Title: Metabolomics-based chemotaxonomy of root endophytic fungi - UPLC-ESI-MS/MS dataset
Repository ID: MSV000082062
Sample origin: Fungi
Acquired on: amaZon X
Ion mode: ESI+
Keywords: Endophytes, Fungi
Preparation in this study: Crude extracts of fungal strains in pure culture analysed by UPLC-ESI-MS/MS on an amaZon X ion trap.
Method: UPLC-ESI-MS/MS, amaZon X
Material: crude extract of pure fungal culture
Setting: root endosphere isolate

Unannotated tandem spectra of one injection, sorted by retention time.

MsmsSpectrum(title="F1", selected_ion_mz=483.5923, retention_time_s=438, peak_list={
    214.084: 50,
    215.065: 12,
    224.074: 3,
    232.070: 17,
    285.052: 2,
    337.223: 6,
    372.182: 9,
    464.328: 2,
    465.210: 6,
    466.236: 100,
    467.208: 19,
    468.296: 3
})

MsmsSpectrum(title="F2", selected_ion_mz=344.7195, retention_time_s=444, peak_list={
    137.168: 2,
    308.282: 29,
    309.279: 8,
    310.337: 3,
    326.294: 100,
    327.321: 20,
    328.289: 3
})

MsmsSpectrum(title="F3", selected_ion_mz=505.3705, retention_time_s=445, peak_list={
    359.260: 10,
    360.264: 3,
    377.350: 12,
    436.407: 4,
    437.272: 3,
    450.404: 4,
    454.371: 19,
    455.364: 8,
    460.278: 15,
    461.215: 4,
    468.377: 18,
    469.326: 8,
    470.385: 4,
    473.103: 3,
    485.442: 4,
    486.300: 100,
    487.330: 37,
    488.269: 34,
    489.230: 27
})

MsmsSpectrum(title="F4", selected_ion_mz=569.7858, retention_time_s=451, peak_list={
    353.167: 13,
    509.264: 100,
    510.286: 29,
    511.327: 8,
    553.057: 2
})

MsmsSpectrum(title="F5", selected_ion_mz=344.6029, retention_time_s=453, peak_list={
    121.029: 2,
    175.096: 2,
    273.295: 3,
    282.235: 2,
    284.254: 3,
    291.328: 3,
    308.297: 35,
    309.298: 9,
    310.201: 3,
    325.073: 4,
    325.292: 4,
    326.275: 100,
    327.260: 13
})

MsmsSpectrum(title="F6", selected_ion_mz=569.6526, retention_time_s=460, peak_list={
    353.139: 11,
    505.304: 3,
    509.262: 100,
    510.273: 30,
    511.107: 8,
    525.072: 6,
    527.065: 3,
    529.131: 4,
    534.367: 4,
    534.989: 36,
    536.018: 7,
    537.993: 3,
    538.956: 17,
    540.981: 3,
    549.986: 7,
    550.321: 6,
    551.083: 20,
    552.331: 13,
    553.062: 40,
    553.562: 3,
    554.016: 3,
    555.988: 10
})

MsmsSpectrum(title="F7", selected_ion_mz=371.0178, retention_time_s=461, peak_list={
    240.198: 5,
    275.278: 4,
    281.281: 4,
    282.248: 12,
    284.256: 5,
    292.250: 14,
    293.250: 2,
    296.215: 2,
    310.304: 11,
    334.262: 10,
    335.280: 3,
    336.312: 7,
    351.379: 3,
    352.310: 100,
    353.320: 28,
    354.284: 32
})

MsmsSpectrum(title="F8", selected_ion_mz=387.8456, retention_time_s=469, peak_list={
    268.233: 2,
    314.222: 6,
    326.270: 6,
    334.327: 9,
    335.321: 5,
    352.309: 100,
    353.301: 26,
    368.285: 8,
    370.312: 71,
    371.315: 14
})

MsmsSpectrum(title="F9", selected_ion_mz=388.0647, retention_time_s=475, peak_list={
    292.286: 2,
    296.266: 3,
    297.336: 2,
    310.312: 3,
    314.297: 19,
    315.244: 4,
    326.319: 8,
    340.323: 14,
    342.264: 3,
    350.338: 11,
    352.307: 100,
    353.323: 31,
    368.294: 58,
    369.260: 11,
    370.309: 86,
    371.264: 10
})

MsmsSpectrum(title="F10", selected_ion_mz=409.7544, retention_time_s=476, peak_list={
    322.235: 10,
    323.169: 5,
    333.272: 2,
    336.209: 100,
    337.196: 24,
    338.266: 6,
    346.196: 3,
    348.260: 4,
    362.180: 5,
    364.240: 7,
    365.283: 2,
    366.286: 2,
    390.244: 42,
    391.290: 9,
    392.269: 20,
    393.306: 2
})

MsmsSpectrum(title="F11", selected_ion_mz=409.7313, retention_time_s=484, peak_list={
    278.275: 8,
    283.222: 9,
    294.181: 48,
    295.198: 11,
    312.362: 23,
    322.239: 28,
    323.252: 9,
    336.191: 88,
    337.227: 27,
    338.165: 12,
    348.267: 8,
    350.236: 19,
    364.244: 84,
    364.408: 8,
    365.223: 31,
    378.277: 88,
    379.251: 33,
    390.246: 51,
    391.197: 20,
    392.280: 100,
    393.271: 22,
    400.084: 7
})

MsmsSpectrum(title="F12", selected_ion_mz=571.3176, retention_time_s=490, peak_list={
    498.023: 2,
    510.996: 27,
    512.069: 6,
    513.006: 4,
    524.938: 2,
    528.031: 2,
    538.957: 15,
    539.979: 7,
    540.985: 10,
    541.964: 3,
    555.987: 100,
    556.993: 30,
    557.997: 8
})
